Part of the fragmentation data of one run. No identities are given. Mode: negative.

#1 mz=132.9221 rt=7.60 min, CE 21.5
100.932;6%
115.919;100%
116.919;4%
132.922;21%

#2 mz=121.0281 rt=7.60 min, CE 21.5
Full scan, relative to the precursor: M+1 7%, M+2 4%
69.883;8%
69.888;12%
112.934;2%
113.045;2%
121.028;100%

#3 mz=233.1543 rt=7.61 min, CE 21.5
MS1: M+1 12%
219.132;2%
219.150;3%
233.154;100%

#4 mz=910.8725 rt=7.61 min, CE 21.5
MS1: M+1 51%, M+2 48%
99.924;4%
100.932;23%
115.919;51%
158.974;100%
159.974;7%
476.465;3%
505.265;3%
830.749;3%

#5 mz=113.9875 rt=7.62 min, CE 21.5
57.033;4%
68.994;100%
69.998;73%
97.930;35%
113.987;17%

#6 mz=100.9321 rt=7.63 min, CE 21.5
69.019;16%
83.930;1%
85.884;1%
100.932;100%

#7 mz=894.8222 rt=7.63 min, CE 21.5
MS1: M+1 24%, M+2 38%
100.932;36%
107.991;7%
115.919;81%
142.927;10%
144.922;100%
283.913;6%
403.900;6%
581.028;7%

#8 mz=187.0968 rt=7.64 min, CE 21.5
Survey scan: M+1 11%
69.891;4%
97.930;7%
99.925;7%
113.925;15%
115.919;6%
125.096;54%
142.897;7%
142.927;4%
143.897;11%
158.892;11%
159.893;11%
187.097;100%

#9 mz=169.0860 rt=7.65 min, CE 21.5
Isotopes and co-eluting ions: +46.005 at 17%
71.017;39%
125.060;6%
125.096;100%
169.086;40%

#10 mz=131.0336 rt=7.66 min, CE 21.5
85.064;9%
87.043;20%
99.924;52%
113.925;100%
131.033;19%

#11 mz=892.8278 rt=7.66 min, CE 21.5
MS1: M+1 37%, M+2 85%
100.932;26%
115.919;76%
134.965;5%
142.928;6%
144.922;100%
176.217;4%
233.987;4%
459.878;5%
609.577;5%

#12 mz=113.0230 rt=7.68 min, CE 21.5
68.994;100%

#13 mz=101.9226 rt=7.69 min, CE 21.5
99.924;100%
101.922;38%

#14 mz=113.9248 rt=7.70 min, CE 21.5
68.994;34%
69.098;16%
69.102;20%
69.998;36%
93.935;1%
97.930;11%
109.860;1%
113.925;100%

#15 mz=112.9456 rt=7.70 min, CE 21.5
68.994;100%

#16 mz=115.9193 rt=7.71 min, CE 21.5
99.924;11%
115.919;100%

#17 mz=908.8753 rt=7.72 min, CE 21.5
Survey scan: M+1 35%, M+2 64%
100.932;14%
115.919;44%
116.927;3%
156.980;3%
158.974;100%
159.975;4%

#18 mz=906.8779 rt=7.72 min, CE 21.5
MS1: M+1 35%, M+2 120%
100.932;18%
113.925;3%
115.919;47%
156.980;7%
158.974;100%

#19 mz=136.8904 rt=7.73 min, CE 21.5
93.033;8%
136.890;100%

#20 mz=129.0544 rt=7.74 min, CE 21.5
50.680;16%
50.827;17%
62.721;18%
69.435;18%
71.138;100%
99.924;45%
129.054;24%

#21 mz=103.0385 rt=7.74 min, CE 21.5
57.033;100%
59.049;22%
93.921;15%
100.924;88%

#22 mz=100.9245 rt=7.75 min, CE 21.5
83.929;2%
100.925;100%

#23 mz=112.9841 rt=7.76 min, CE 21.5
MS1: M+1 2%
68.994;100%
112.984;10%

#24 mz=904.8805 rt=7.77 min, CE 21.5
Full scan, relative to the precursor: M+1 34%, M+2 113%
100.932;16%
113.925;4%
115.919;49%
156.980;9%
158.974;100%

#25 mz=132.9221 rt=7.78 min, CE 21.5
100.932;6%
115.919;100%
116.919;5%
132.922;21%

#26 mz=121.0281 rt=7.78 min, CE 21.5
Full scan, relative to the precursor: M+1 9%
63.296;2%
71.194;6%
71.198;4%
80.481;2%
85.348;2%
97.794;2%
121.028;100%

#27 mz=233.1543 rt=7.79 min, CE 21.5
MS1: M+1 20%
59.582;2%
59.927;2%
71.195;7%
71.199;4%
233.154;100%

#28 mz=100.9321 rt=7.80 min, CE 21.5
70.905;2%
70.910;2%
100.932;100%

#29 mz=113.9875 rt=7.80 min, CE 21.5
68.994;100%
69.998;91%
71.016;23%
97.930;29%
109.011;4%
113.988;22%

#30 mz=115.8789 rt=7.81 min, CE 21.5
99.924;100%
115.878;7%

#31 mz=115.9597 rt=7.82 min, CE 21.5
99.924;100%
115.962;5%

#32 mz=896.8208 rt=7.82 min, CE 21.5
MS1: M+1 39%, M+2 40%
62.891;4%
100.932;28%
115.919;74%
142.928;5%
144.922;100%
145.970;4%
161.137;4%
173.846;5%
233.176;4%
240.921;4%
241.845;5%

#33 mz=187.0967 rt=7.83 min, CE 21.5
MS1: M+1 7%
98.938;4%
99.924;5%
113.925;18%
115.919;4%
125.096;39%
143.898;8%
158.892;11%
159.893;10%
187.097;100%

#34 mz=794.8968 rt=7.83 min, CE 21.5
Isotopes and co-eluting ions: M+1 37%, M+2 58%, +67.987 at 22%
82.107;92%
124.080;87%
133.115;91%
453.452;100%

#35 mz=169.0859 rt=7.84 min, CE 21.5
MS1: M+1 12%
74.880;6%
90.002;7%
125.096;100%
126.098;7%
169.085;34%

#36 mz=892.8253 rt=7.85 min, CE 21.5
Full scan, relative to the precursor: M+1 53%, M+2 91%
85.894;3%
96.894;4%
100.932;29%
115.919;75%
142.928;5%
144.922;100%
192.799;4%
238.190;4%
341.011;4%
345.823;4%
502.398;5%

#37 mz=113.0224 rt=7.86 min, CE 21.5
68.994;100%

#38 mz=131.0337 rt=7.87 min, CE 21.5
64.001;7%
85.065;9%
87.044;21%
99.924;54%
113.925;100%
131.034;15%

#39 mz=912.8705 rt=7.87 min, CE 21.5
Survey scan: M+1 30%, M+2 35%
99.925;3%
100.932;20%
115.919;53%
158.974;100%
159.975;7%
160.973;7%
219.250;7%
707.932;4%
720.146;4%

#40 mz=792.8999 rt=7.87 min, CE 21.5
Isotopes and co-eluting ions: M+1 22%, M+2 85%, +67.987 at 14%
71.195;100%
71.199;70%
81.455;28%
86.240;26%
94.302;29%
103.249;24%
277.217;57%
392.493;28%
672.946;30%
732.462;70%

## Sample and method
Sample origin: Solanum lycopersicum
Mass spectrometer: Thermo Q Exactive Plus Orbitrap
Strain: Moneymaker
Method: C30 reversed phase, negative mode
Extract: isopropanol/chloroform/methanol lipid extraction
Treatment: hypoxia (48 h waterlogging)
Material: roots
Sample: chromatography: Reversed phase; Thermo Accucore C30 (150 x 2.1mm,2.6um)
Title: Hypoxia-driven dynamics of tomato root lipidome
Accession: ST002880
